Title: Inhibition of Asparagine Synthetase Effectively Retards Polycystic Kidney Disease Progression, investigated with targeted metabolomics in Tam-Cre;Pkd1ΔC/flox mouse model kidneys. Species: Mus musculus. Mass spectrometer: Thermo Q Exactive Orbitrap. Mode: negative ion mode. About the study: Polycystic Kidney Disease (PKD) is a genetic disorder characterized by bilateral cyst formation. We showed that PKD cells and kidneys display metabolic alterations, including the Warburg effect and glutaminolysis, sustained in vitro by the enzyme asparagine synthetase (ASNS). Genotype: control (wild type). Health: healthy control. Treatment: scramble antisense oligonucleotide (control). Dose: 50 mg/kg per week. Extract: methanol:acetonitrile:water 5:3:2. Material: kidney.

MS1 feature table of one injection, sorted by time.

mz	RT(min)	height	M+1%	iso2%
245.067	2.82	6.4e4	-	-
389.296	2.82	3.0e5	-	-
165.041	2.82	8.0e4	-	-
218.852	2.82	7.3e4	-	-
83.025	2.83	5.3e5	-	-
465.307	2.83	2.3e5	-	-
136.863	2.83	1.6e5	-	-
459.351	2.83	1.1e5	-	-
72.993	2.83	9.7e4	-	-
171.139	2.83	8.3e4	-	-
695.465	2.83	6.8e4	-	-
185.118	2.83	6.5e4	-	-
339.327	2.83	2.3e5	33	-
300.263	2.83	9.1e4	-	-
852.576	2.83	7.2e4	-	-
80.975	2.83	6.5e4	-	-
135.971	2.83	9.3e4	-	-
724.989	2.83	6.9e4	-	-
213.150	2.84	9.2e4	-	-
369.268	2.84	8.2e4	-	-
539.326	2.84	9.7e4	-	-
366.222	2.84	7.2e4	-	-
365.247	2.85	4.4e5	24	44
375.276	2.85	3.3e5	21	-
433.332	2.85	1.9e5	-	-
269.212	2.85	6.6e4	-	-
818.592	2.85	3.2e5	-	-
367.271	2.85	1.6e5	-	-
387.294	2.85	7.9e4	-	-
614.562	2.85	6.6e4	-	-
726.500	2.85	6.4e4	-	-
792.531	2.86	8.0e4	-	-
669.622	2.86	7.6e4	-	-
401.236	2.86	7.3e4	-	-
397.254	2.86	6.9e4	-	-
287.223	2.86	6.5e4	-	-
389.326	2.87	4.6e5	-	-
816.576	2.87	4.4e5	-	-
403.325	2.87	4.2e5	23	-
844.607	2.87	4.1e5	-	-
840.576	2.87	3.5e5	-	-
715.610	2.87	3.0e5	61	-
782.498	2.87	2.5e5	38	-
784.522	2.87	2.4e5	-	-
97.328	2.87	2.0e5	-	-
804.576	2.87	2.0e5	-	-
392.317	2.87	1.9e5	-	-
187.061	2.87	1.8e5	-	-
617.482	2.87	1.7e5	43	-
767.514	2.87	1.7e5	-	-
547.422	2.87	1.6e5	-	-
610.531	2.87	1.4e5	-	-
474.388	2.87	1.4e5	-	-
653.459	2.87	1.3e5	-	-
803.564	2.87	1.0e5	-	-
229.072	2.87	1.0e5	-	-
597.368	2.87	1.0e5	-	-
749.524	2.87	9.7e4	-	-
521.387	2.87	9.2e4	-	-
779.641	2.87	8.8e4	-	-
538.377	2.87	8.8e4	-	-
201.113	2.87	8.6e4	-	-
766.531	2.87	8.6e4	-	-
855.595	2.87	8.4e4	-	-
743.523	2.87	8.3e4	-	-
561.437	2.87	8.1e4	-	-
315.145	2.87	7.9e4	-	-
199.098	2.87	7.8e4	-	-
512.290	2.87	7.6e4	-	-
481.302	2.87	7.6e4	-	-
287.994	2.87	7.1e4	-	-
787.511	2.87	7.1e4	-	-
585.360	2.87	7.0e4	-	-
719.467	2.87	6.8e4	-	-
445.336	2.87	6.6e4	-	-
704.569	2.87	6.4e4	-	-
724.484	2.87	6.4e4	-	-
888.449	2.87	6.4e4	86	-
701.594	2.87	2.1e5	-	-
337.205	2.87	1.7e5	-	-
93.021	2.87	1.5e5	-	-
831.595	2.87	1.2e5	-	-
464.315	2.87	1.2e5	42	63
892.607	2.87	8.2e4	-	-
341.225	2.87	8.0e4	-	-
534.354	2.88	1.1e5	-	-
127.001	2.88	9.8e4	-	-
828.575	2.88	9.3e4	-	-
405.304	2.88	6.9e4	-	-
393.312	2.88	6.8e4	-	-
821.534	2.88	2.6e5	-	-
809.518	2.88	2.0e5	-	-
243.124	2.88	9.0e4	-	-
169.087	2.88	7.1e4	-	-
453.395	2.88	6.4e4	-	-
327.254	2.89	1.3e5	-	-
217.072	2.89	9.5e4	-	-
862.433	2.89	8.6e4	-	-
401.291	2.89	7.7e4	-	-
760.513	2.89	6.9e4	-	-
